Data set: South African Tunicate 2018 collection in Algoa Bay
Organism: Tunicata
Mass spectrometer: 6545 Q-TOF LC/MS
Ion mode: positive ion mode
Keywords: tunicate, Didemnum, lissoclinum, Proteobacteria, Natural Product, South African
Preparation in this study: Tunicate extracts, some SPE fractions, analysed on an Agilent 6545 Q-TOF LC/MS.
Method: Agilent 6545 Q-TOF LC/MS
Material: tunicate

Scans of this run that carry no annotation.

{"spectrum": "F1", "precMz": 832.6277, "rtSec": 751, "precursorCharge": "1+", "masses": [107.0484, 209.1318, 221.1353, 263.1754, 265.1922, 315.2138, 374.7918, 404.3526, 414.2955, 562.3807, 580.3870, 654.6164, 670.3385, 699.5242, 777.4874, 805.1506, 817.2153, 832.6274], "heights": [22, 20, 6, 9, 19, 18, 43, 10, 9, 12, 22, 16, 11, 17, 10, 6, 6, 999]}

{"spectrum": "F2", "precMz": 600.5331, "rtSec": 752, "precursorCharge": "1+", "masses": [57.0685, 125.0955, 199.1481, 284.2066, 341.2490, 359.2636, 361.7022, 492.2684, 575.3835, 600.5322], "heights": [55, 52, 24, 12, 14, 35, 9, 8, 17, 999]}

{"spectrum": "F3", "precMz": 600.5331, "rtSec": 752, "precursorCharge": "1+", "masses": [68.0574, 129.0702, 131.0835, 133.0999, 143.0841, 163.0723, 188.1484, 203.1405, 218.0700, 267.1745], "heights": [168, 569, 999, 318, 450, 574, 450, 365, 491, 31]}

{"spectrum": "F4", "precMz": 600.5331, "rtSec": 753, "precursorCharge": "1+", "masses": [175.1470, 204.1466, 225.1620, 239.1077, 263.1642, 267.2070, 289.1784, 303.2325, 369.2355, 600.5321], "heights": [53, 32, 29, 29, 13, 10, 6, 9, 16, 999]}

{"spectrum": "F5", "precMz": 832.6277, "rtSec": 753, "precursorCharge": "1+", "masses": [154.0450, 185.0397, 186.0762, 233.1266, 239.1800, 273.1589, 299.1983, 303.2076, 361.2477, 411.3675, 443.2977, 460.3521, 579.3779, 580.3818, 637.5355, 654.5739, 765.5964, 832.6282], "heights": [47, 52, 34, 51, 24, 35, 26, 37, 31, 30, 38, 24, 28, 32, 27, 64, 30, 999]}

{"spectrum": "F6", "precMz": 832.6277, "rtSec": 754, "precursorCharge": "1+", "masses": [175.1473, 184.0764, 251.1594, 252.1857, 264.1784, 297.1807, 299.1816, 299.2040, 313.1882, 338.2016, 343.2411, 399.2706, 401.3099, 409.2484, 455.2968, 609.4495, 816.6034, 832.6268], "heights": [42, 52, 25, 35, 30, 40, 22, 28, 31, 54, 39, 42, 26, 37, 32, 26, 25, 999]}

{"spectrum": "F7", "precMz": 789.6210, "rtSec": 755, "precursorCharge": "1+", "masses": [184.0730, 185.0757, 236.1521, 260.2348, 408.3489, 462.3740, 463.2946, 624.5013, 676.4845, 700.5245, 782.9546, 785.0250, 789.6208], "heights": [74, 28, 6, 22, 15, 8, 19, 12, 19, 27, 12, 22, 999]}

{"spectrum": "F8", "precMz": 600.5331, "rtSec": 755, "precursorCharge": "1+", "masses": [225.1579, 348.2476, 475.2360, 475.4147, 598.6961, 600.5313], "heights": [49, 38, 58, 34, 8, 999]}

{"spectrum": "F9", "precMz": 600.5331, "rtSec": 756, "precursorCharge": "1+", "masses": [81.0695, 207.1022, 221.1544, 238.1023, 238.1398, 544.3835, 600.5300], "heights": [46, 128, 6, 58, 10, 15, 999]}

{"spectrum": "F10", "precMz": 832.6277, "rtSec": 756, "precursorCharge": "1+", "masses": [69.0703, 109.0998, 133.1030, 179.1047, 209.1335, 234.1347, 251.1787, 263.1776, 285.1631, 309.2167, 311.1966, 374.2556, 504.3778, 563.3864, 579.3875, 735.5181, 775.5225, 832.6259], "heights": [38, 108, 43, 47, 65, 47, 126, 75, 73, 47, 41, 53, 37, 37, 54, 62, 37, 999]}

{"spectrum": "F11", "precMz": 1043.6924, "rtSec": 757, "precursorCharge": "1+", "masses": [715.4564, 761.5250, 775.5634, 840.6548, 841.6853, 842.6593, 846.6404, 917.6240, 1027.1011, 1034.2511, 1043.6952], "heights": [13, 6, 47, 30, 48, 30, 59, 16, 29, 21, 999]}

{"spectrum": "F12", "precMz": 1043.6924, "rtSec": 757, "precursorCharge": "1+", "masses": [93.0683, 121.0623, 136.0827, 137.0576, 171.1161, 203.1721, 231.1730, 250.1874, 277.1751, 303.1897, 331.1889, 349.1992, 351.2019, 538.2371, 715.4531, 716.4593, 717.4647, 1043.6886], "heights": [228, 150, 92, 155, 92, 93, 191, 105, 97, 86, 89, 999, 207, 113, 876, 308, 250, 204]}

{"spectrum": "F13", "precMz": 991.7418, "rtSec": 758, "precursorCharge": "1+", "masses": [361.2726, 476.3243, 787.5488, 857.6008, 857.6476, 869.6674, 896.6234, 963.4581, 991.7452], "heights": [46, 12, 6, 26, 21, 9, 24, 14, 999]}

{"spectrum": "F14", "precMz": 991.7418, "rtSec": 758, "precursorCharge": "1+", "masses": [182.0963, 252.1281, 301.1927, 368.2206, 377.2277, 449.3173, 453.2643, 486.3723, 609.4065, 649.9391, 691.4492, 719.4833, 740.4402, 751.5038, 935.6392, 947.6458, 948.6421, 991.7404], "heights": [24, 22, 90, 33, 17, 23, 27, 16, 22, 14, 22, 57, 25, 24, 20, 14, 15, 999]}

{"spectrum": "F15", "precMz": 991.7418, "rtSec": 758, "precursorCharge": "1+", "masses": [83.0481, 173.1303, 185.1145, 233.1523, 287.1416, 289.1371, 377.2297, 490.3689, 585.4065, 676.4988, 713.4333, 714.4904, 841.6342, 907.4032, 927.5624, 935.6074, 974.6786, 991.7435], "heights": [57, 94, 23, 17, 23, 18, 32, 82, 21, 71, 126, 26, 95, 36, 116, 36, 16, 999]}

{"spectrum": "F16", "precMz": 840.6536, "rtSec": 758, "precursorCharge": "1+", "masses": [105.0701, 153.0891, 184.0749, 185.0769, 237.1595, 273.1661, 497.3305, 658.4920, 776.5386, 840.6543], "heights": [10, 11, 27, 9, 6, 15, 10, 8, 6, 999]}

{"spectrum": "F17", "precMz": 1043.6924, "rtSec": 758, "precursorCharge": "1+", "masses": [115.0536, 203.1786, 349.2007, 460.3265, 715.4658, 840.6470, 842.6459, 897.9064, 908.6676, 988.7034, 1043.6899], "heights": [12, 36, 47, 34, 13, 43, 10, 14, 14, 14, 999]}

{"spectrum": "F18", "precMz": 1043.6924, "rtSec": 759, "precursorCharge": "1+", "masses": [77.0370, 123.1149, 277.1780, 331.1873, 349.1965, 350.2002, 523.2664, 693.4693, 713.6733, 715.4554, 716.4560, 717.4658, 767.6464, 840.6561, 841.6544, 862.6322, 1010.7410, 1043.6963], "heights": [36, 62, 28, 25, 209, 48, 78, 30, 80, 236, 303, 29, 24, 20, 66, 61, 46, 999]}

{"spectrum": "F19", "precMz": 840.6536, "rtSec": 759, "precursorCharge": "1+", "masses": [121.1023, 137.0939, 167.1089, 184.0718, 274.1453, 297.1794, 318.2322, 374.2674, 402.2836, 436.2606, 678.6064, 760.5393, 776.5268, 824.6211, 840.6539], "heights": [6, 12, 20, 17, 8, 6, 11, 11, 9, 21, 6, 7, 11, 7, 999]}

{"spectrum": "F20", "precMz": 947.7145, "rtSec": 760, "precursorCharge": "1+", "masses": [92.0562, 93.0642, 171.0644, 512.3922, 635.4630, 741.5214, 815.5310, 883.6188, 883.6705, 901.6212, 903.5950, 903.6779, 905.6437, 909.5687, 912.7244, 947.7158], "heights": [60, 19, 56, 83, 43, 29, 53, 23, 13, 8, 34, 14, 29, 30, 12, 999]}

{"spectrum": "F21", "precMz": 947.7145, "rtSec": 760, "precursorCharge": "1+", "masses": [131.0846, 179.1069, 247.1056, 264.1306, 273.1453, 610.2125, 646.4546, 652.4403, 697.4066, 700.6350, 755.4543, 771.5696, 882.6874, 889.6098, 902.6235, 915.5924, 933.5912, 947.7173], "heights": [40, 63, 36, 40, 37, 22, 27, 43, 53, 32, 25, 27, 26, 32, 50, 22, 60, 999]}

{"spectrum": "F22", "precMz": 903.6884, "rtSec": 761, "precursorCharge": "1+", "masses": [155.1048, 164.0683, 183.1164, 184.0753, 195.1165, 333.2205, 348.2291, 364.2246, 477.3184, 563.3770, 579.3937, 587.3544, 625.4213, 701.4804, 812.5650, 815.5877, 849.6000, 903.6868], "heights": [81, 57, 22, 35, 64, 25, 27, 51, 25, 25, 34, 36, 26, 27, 30, 26, 76, 999]}

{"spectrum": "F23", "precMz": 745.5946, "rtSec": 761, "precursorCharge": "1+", "masses": [184.0735, 270.1216, 356.2574, 415.2226, 515.5817, 621.3698, 689.4487, 745.5928], "heights": [84, 57, 32, 29, 34, 37, 29, 999]}

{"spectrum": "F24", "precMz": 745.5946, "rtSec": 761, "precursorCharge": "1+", "masses": [69.0330, 69.0701, 97.1000, 120.9653, 138.1366, 142.9359, 159.1153, 227.1983, 261.1232, 478.3396, 659.5074, 660.5297, 661.5349, 672.5516, 673.5559, 702.5397, 745.5947], "heights": [77, 87, 51, 196, 53, 61, 12, 81, 43, 69, 51, 42, 36, 98, 35, 11, 999]}

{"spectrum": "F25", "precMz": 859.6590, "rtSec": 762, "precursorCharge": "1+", "masses": [81.0691, 101.0600, 107.0860, 117.0685, 139.1112, 151.1101, 157.1004, 184.0716, 218.1607, 225.1604, 249.1626, 257.1890, 273.1640, 335.2349, 344.2252, 411.2939, 603.3708, 859.6611], "heights": [53, 32, 33, 32, 53, 46, 36, 46, 33, 47, 61, 56, 47, 30, 39, 31, 32, 999]}

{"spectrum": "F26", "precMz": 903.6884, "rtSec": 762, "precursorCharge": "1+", "masses": [83.0484, 173.0962, 184.0718, 220.1187, 246.1214, 264.1314, 283.1463, 291.1983, 331.1992, 424.2233, 465.2715, 499.2811, 545.3328, 561.4830, 581.3925, 680.5311, 887.6501, 903.6877], "heights": [53, 67, 52, 29, 44, 92, 77, 50, 29, 55, 36, 40, 29, 43, 29, 35, 29, 999]}

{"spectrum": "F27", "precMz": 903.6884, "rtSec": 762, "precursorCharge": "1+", "masses": [55.0532, 95.0831, 113.0968, 119.0844, 132.0873, 184.0756, 235.1094, 285.1564, 303.1953, 313.1813, 317.1820, 380.1924, 397.2105, 535.3540, 603.3811, 633.4144, 767.5717, 903.6851], "heights": [82, 79, 141, 125, 137, 86, 65, 110, 63, 75, 64, 67, 77, 81, 82, 90, 79, 999]}

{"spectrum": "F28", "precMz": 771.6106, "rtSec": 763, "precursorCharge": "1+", "masses": [209.1620, 484.3439, 563.4915, 713.4679, 771.6123], "heights": [11, 9, 11, 29, 999]}

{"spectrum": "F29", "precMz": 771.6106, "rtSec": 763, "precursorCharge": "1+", "masses": [121.0949, 155.1068, 163.1138, 235.1138, 433.3466, 572.5044, 586.3307, 591.4327, 591.5016, 685.5344, 686.5502, 730.5477, 771.6086], "heights": [24, 29, 26, 6, 25, 8, 8, 25, 21, 7, 7, 21, 999]}

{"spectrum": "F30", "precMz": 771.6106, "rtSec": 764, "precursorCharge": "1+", "masses": [125.0572, 184.0686, 260.1281, 355.2816, 365.1736, 459.3460, 596.4473, 636.4756, 677.5240, 697.5264, 771.6109], "heights": [79, 35, 35, 83, 18, 37, 106, 59, 62, 24, 999]}
